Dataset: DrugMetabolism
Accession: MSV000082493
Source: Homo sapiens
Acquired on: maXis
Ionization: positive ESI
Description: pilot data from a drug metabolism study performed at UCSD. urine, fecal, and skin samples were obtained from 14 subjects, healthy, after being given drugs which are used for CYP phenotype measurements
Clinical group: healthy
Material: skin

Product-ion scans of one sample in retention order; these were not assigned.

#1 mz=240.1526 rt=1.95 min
89.0549:100 133.0802:79 151.0958:16 163.0760:13 177.1176:12 220.1220:9 90.0522:7 101.0509:6 176.0381:6 190.9825:6 196.1184:6 139.0702:5 181.1230:5 83.0812:5

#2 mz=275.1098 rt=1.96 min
275.1102:100 216.9704:8 131.1110:7 239.9062:7 113.9551:6 217.1082:5 254.9731:5 269.0875:5 250.9145:5 264.0442:5 259.1201:4 132.0788:4 164.9803:4

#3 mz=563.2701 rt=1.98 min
249.1574:100 250.1621:18 365.1334:12 441.9503:8 338.1257:7 421.0778:7 510.2672:7 330.0553:7 303.0823:6 515.1180:6 286.9707:6 316.9460:6 347.0965:6 294.8868:6

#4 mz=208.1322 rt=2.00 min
208.1319:100 108.0394:26 126.0549:25 194.0249:12 105.0257:10 170.9972:8 190.0843:8 127.0564:7 87.0399:7 184.9642:7 149.0596:6 201.9756:5 187.0138:5

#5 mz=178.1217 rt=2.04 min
178.1198:100 96.0438:25 154.9410:10 87.9415:9 136.9260:9 156.9270:9 172.9629:8 85.0239:6 135.9319:5 160.9581:5 164.9809:5 150.0144:5

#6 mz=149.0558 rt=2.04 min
149.0585:100 105.0414:11 105.0287:10 120.0235:8 126.9971:8

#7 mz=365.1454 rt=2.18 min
321.1230:100 277.0981:27 322.1222:22 181.0489:16 278.1016:16 297.0757:14 363.1514:13 271.0900:12 167.0663:11 217.0890:11 184.0683:11 350.9846:10 346.1879:10 243.1042:9

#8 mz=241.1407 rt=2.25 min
241.1427:100 85.0601:14 185.0772:12 181.0891:11 235.0455:11 211.0661:11 151.0688:10 189.0579:10 201.0183:9 218.0294:9 123.0577:8 156.9813:8 170.0794:8 128.0076:8

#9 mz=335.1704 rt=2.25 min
335.1725:100 303.1411:50 304.1510:17 185.0805:14 333.1365:10 167.0671:10 90.0834:9 216.1149:9 189.0975:9 281.1219:9 187.0341:9 184.0693:8 241.0674:8 297.1880:8

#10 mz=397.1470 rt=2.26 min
397.1470:100 234.0811:21 133.9658:11 235.0877:9 339.2686:9 362.1114:9 371.1005:8 337.1488:8 219.1194:8 338.1056:7 381.1260:7 185.0380:7 237.0921:7 331.1168:7

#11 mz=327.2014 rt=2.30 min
133.0832:100 327.2043:57 89.0559:48 177.1104:42 283.1787:13 221.1435:12 90.0582:12 178.1133:11 325.1288:9 243.0760:7 280.1699:7 309.1907:7 239.1501:6 183.0492:6

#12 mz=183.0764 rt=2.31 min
183.0765:100 159.9682:16 141.9545:10 136.0767:6 161.0629:6 165.0823:4 153.0419:3 113.9764:3 153.9596:3 170.0549:3 181.0496:3 161.9685:3 126.0531:3 165.0173:3

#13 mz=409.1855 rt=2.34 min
407.1888:100 391.2083:85 277.1074:51 366.8900:45 149.0605:41 285.0772:39 373.0930:39 212.0860:37 184.0674:36 178.9761:33 254.0380:33 262.0434:33 289.0526:33 328.0517:33

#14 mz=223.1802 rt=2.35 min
223.1806:100 151.1217:22 182.9594:7 207.1410:7 119.0045:5 179.0417:4 209.0654:4 200.0860:4 84.9539:4 179.0193:3 188.0393:3 146.0365:3 205.0468:3 156.1111:3

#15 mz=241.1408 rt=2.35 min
241.1394:100 126.0525:16 141.9566:7 143.1003:6 99.0401:6 224.2156:6 109.0710:6 179.0986:6 159.0184:5 85.0966:5 195.0713:5 203.0502:5 197.0740:4 126.0263:4

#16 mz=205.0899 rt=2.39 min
205.0894:100 187.0948:28 169.0823:9 139.0515:8 181.0541:8 179.1124:8 148.0549:7 195.0783:7 151.0744:6 159.0921:6 144.9993:6 159.9671:5 149.0074:5 99.0757:5

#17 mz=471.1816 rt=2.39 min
471.1833:100 283.1539:44 468.2020:8 261.1115:8 209.0762:7 283.1203:7 259.0781:7 201.0365:6 244.0379:6 315.1218:6 405.2217:6 456.0277:6 261.0645:6 231.0733:6

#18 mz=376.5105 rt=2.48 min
321.0462:100 249.1110:83 229.0173:81 254.1049:81 291.0834:79 179.1083:76 353.0051:69 325.1272:67 335.0047:64 239.1288:62 133.9717:60 195.9460:60 207.1023:60 301.9023:60

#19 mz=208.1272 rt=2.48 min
149.0938:100 126.0516:92 133.1008:74 155.0450:46 105.0275:45 192.1063:40 83.0464:37 154.0540:35 150.9635:32 153.0768:32 125.9790:31 165.0657:28 130.0438:27 149.0100:27

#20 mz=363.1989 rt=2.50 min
363.1992:100 189.0887:11 274.0372:9 253.0926:8 343.1000:8 167.1032:7 311.2354:7 257.1138:7 275.1590:7 108.0863:6 204.0734:6 125.0580:6 165.0831:6 178.9852:6

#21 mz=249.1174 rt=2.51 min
249.1151:100 227.1037:9 205.0938:8 189.0952:6 183.0711:4 204.0757:4 238.0846:4 198.0358:4 233.0594:3 238.0594:3 171.0500:3 159.0768:3 238.8139:3 131.0814:3

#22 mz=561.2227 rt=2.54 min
387.1339:100 231.0540:21 388.1380:21 249.0660:15 337.1069:11 213.0435:9 365.0834:5 338.1057:4 389.1346:4 273.1496:3 405.1486:3 384.1144:2 429.1555:2 406.1528:2

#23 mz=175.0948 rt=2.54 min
175.0935:100 157.0878:54 111.0760:33 83.0816:20 139.0686:16 129.0845:11 100.9868:9 158.0892:8 87.0761:7 114.9506:6 121.0315:5 132.0060:5

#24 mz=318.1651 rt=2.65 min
318.1666:100 177.0532:33 151.0368:23 121.0969:9 255.0667:8 223.1122:8 294.0681:8 316.2194:7 100.0771:7 281.0771:7 316.1528:7 99.1134:7 137.0591:7 149.0119:7

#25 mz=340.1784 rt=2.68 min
340.1775:100 338.1075:10 338.1723:4 181.0480:2 163.0719:2 124.0775:2 294.1503:2 89.0552:2 267.0893:2 252.0851:2 306.1745:2 315.6577:2 338.2060:1 305.1837:1

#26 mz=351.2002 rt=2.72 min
310.0884:100 144.0775:36 166.0869:33 133.0829:27 319.0948:19 89.0559:18 177.1097:14 221.1378:13 349.2228:12 293.0620:11 97.0224:9 123.0392:9 160.0333:9 188.1103:9

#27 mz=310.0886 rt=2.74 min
310.0876:100 211.1127:56 308.1558:56 189.0070:49 249.0696:48 167.0684:46 295.0634:46 84.0409:45 285.3526:45 247.0273:44 248.0706:44 255.1460:44 277.0931:42 293.1277:42

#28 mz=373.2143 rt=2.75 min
89.0549:100 188.1012:67 133.0834:65 166.0877:65 144.0763:42 221.1362:40 155.1004:23 175.1092:20 283.1753:20 243.1199:18 232.1267:18 217.1066:17 149.0505:17 122.0602:16

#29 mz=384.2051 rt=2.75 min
384.2044:100 382.2000:4 381.6950:3 166.0893:3 177.1116:1 382.6981:1 208.1002:1 133.0824:1 149.0582:1 89.0539:1 206.9804:1 133.1100:1 351.0077:1 381.1359:1

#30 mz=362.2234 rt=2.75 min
89.0560:100 133.0831:81 177.1116:48 102.0655:45 124.0758:38 155.0967:18 163.0713:10 326.1585:10 146.0903:9 253.1469:8 320.1145:8 178.1102:8 221.1369:8 137.0581:7

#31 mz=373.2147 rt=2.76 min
211.1668:100 188.1022:45 193.1579:33 175.1521:30 133.0845:25 166.0820:22 135.1147:22 144.0774:21 177.1075:18 179.0682:15 212.1626:14 217.0935:11 371.1544:11 161.0958:11

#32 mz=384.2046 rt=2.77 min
384.2042:100 89.0546:12 133.0782:8 382.2443:5 102.0617:5 222.0933:5 382.1877:4 142.0180:4 130.0479:4 310.1699:4 185.1017:4 315.1612:4 330.1051:4 191.0485:4

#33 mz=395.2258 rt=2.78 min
89.0556:100 144.0740:71 177.1125:62 393.1935:61 133.0816:61 188.1029:58 166.0876:43 232.1321:37 221.1363:36 393.1325:23 189.1048:19 254.1461:15 323.1978:15 217.0559:13

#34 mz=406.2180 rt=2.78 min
406.2180:100 403.7119:4 133.0798:2 404.2020:2 188.0976:2 395.2331:2 167.0683:2 287.0861:1 232.1275:1 371.1578:1 387.1795:1 134.0847:1 355.1507:1 272.1476:1

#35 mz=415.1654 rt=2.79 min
415.1665:100 263.0797:78 245.0693:76 227.0592:33 209.0465:9 264.0920:7 246.0714:4 413.2044:4 89.0564:3 213.0778:3 265.0913:3 413.1699:3 265.0764:3 413.2413:2

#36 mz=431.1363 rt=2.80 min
261.0417:100 431.1359:90 429.1508:30 412.1164:28 413.1245:25 232.0703:19 243.0287:17 279.0499:16 262.0470:12 428.7285:8 414.1318:7 225.0189:7 234.0830:5 414.1035:4

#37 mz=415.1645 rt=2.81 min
415.1641:100 263.0799:72 245.0711:46 133.0859:27 227.0583:27 166.0884:24 177.1107:22 89.0542:21 144.0748:17 209.0467:11 221.1384:10 264.0802:9 413.2242:8 413.2017:7

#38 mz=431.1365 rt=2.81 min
428.7311:100 428.2336:55 429.2337:41 431.1335:34 261.0413:31 413.1270:23 429.1460:22 279.0662:11 412.1220:11 243.0380:8 262.0428:7 259.0446:6 232.8454:5 395.1249:5

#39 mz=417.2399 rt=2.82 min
415.1692:100 89.0554:99 133.0825:80 144.0740:74 166.0894:50 177.1098:47 210.1150:44 263.0795:37 415.1080:29 232.1295:27 188.1018:27 221.1351:26 417.2372:21 245.0688:17

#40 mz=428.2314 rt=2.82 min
428.2312:100 426.2275:5 111.0694:4 200.1250:4 425.7251:3 232.0711:3 261.0455:3 133.0917:2 89.0546:2 126.1248:2 188.1025:2 333.6823:2 205.0606:2 425.2506:2

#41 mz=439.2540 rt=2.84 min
133.0848:100 89.0551:84 188.1017:62 144.0734:62 166.0889:44 177.1106:41 437.2515:40 439.2538:31 232.1314:30 276.1523:20 210.1153:15 231.1011:11 102.0645:11 322.0236:11

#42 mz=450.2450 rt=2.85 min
450.2440:100 133.0834:13 447.7376:10 177.1124:9 155.1003:8 89.0553:8 447.2397:8 195.1275:6 164.1044:6 166.0929:5 181.0469:5 210.1109:4 87.0417:4 197.0507:4

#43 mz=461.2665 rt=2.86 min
144.0744:100 133.0828:60 89.0557:56 166.0897:45 188.1023:36 210.1179:26 177.1102:18 221.1330:14 124.0761:13 232.1337:13 90.0590:13 287.1474:12 155.0967:11 459.1571:11

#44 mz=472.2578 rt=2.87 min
472.2575:100 469.7513:7 469.2494:6 210.1164:4 133.0832:4 177.1118:3 237.0895:3 100.1080:2 166.0905:2 297.1541:2 124.0760:2 279.1332:2 470.2635:2 144.0744:2

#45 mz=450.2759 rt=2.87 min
133.0833:100 89.0555:44 177.1101:37 221.1368:16 80.0523:15 155.0936:15 199.1195:14 146.0938:12 87.0397:11 243.1535:10 447.7363:10 124.0812:10 168.1036:10 448.0902:8

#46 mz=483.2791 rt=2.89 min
89.0545:100 188.1011:87 133.0824:66 144.0749:49 210.1127:46 166.0887:39 481.2415:33 175.0949:24 177.1135:23 199.1239:17 254.1418:14 276.1599:11 221.1414:11 131.0696:10

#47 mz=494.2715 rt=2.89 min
494.2720:100 151.0375:9 491.2673:5 491.7720:5 89.0556:3 144.0755:3 210.1141:3 483.7856:3 193.0838:2 177.1076:2 492.2679:2 133.0862:2 185.0839:2 483.2816:2

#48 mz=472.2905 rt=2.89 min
133.0843:100 177.1124:60 89.0568:60 124.0777:32 469.2662:32 199.1203:26 207.0925:23 134.0860:22 469.7614:16 155.0964:16 221.1389:14 469.2259:13 179.1102:13 409.1475:12

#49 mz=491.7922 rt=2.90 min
89.0544:100 483.2696:48 133.0838:41 177.1141:39 488.9243:27 224.0490:26 165.1500:26 197.1373:24 480.8023:23 107.0445:22 144.0746:22 235.1191:21 408.1588:21 142.9486:20

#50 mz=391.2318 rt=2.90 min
391.2284:100 389.1256:12 149.0053:10 389.1991:8 371.1161:7 275.1219:6 299.1679:6 214.1068:6 285.1537:5 355.1698:5 367.1686:5 198.0416:5 273.1020:5 89.0532:5

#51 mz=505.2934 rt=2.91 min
133.0827:100 188.1032:99 89.0555:98 166.0880:74 177.1110:57 210.1153:54 144.0736:33 221.1368:29 505.2959:24 232.1269:22 503.2727:17 502.2585:15 502.7619:15 276.1586:15

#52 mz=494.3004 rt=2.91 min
133.0819:100 177.1102:69 89.0557:60 199.1263:31 146.0909:22 124.0782:22 155.0967:21 80.0493:20 221.1375:20 151.0374:17 102.0632:15 337.1086:15 125.0561:13 113.0520:11

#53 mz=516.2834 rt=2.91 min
516.2853:100 513.2783:8 89.0554:5 166.0899:5 514.2891:5 133.0829:4 513.7770:4 505.2997:3 514.7817:3 513.8167:2 251.0618:2 505.7919:2 514.3315:2 298.1775:2

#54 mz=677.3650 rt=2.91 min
677.3671:100 337.1007:44 177.1124:28 674.3569:24 89.0553:22 367.2094:22 674.8597:21 365.1378:19 193.1166:14 457.1538:12 572.7369:12 620.4968:12 429.2509:11 133.0837:11

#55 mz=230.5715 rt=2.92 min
105.0297:100 197.0108:46 215.0222:46 207.0522:30 178.9982:29 149.0580:27 160.9912:22 150.0613:18 163.0256:17 225.0654:17 181.0371:13 145.0152:9 106.0391:7 180.0075:5

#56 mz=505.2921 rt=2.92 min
295.0481:100 313.0592:81 459.1345:27 267.0564:24 317.0645:23 133.0816:17 296.0518:16 160.9889:16 285.0667:14 299.0581:13 149.0578:10 232.1297:10 233.0754:9 166.0876:9

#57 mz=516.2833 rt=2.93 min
516.2858:100 133.0827:63 89.0555:52 177.1107:41 221.1385:18 124.0784:17 283.0275:17 155.0972:14 302.9951:12 80.0493:12 102.0614:11 199.1266:11 146.0942:10 149.0601:9

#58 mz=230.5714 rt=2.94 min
105.0303:100 197.0111:36 215.0221:36 149.0577:33 179.0006:19 163.0268:16 160.9892:15 207.0539:14 225.0654:13 181.0358:13 150.0613:10 106.0334:8 198.0155:5 145.0159:4

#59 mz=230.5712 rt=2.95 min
105.0301:100 197.0116:23 179.0012:23 215.0209:23 160.9885:17 207.0541:14 149.0569:12 225.0676:12 150.0608:11 163.0257:10 145.0136:9 106.0332:7 181.0397:6 135.0793:3

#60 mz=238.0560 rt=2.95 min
105.0285:100 149.0564:41 182.9710:19 220.9850:17 221.1160:17 106.0340:14 191.1450:14 219.1179:14 85.0222:13 212.9829:12 177.0025:11 229.0921:10 230.1051:10 157.0386:9
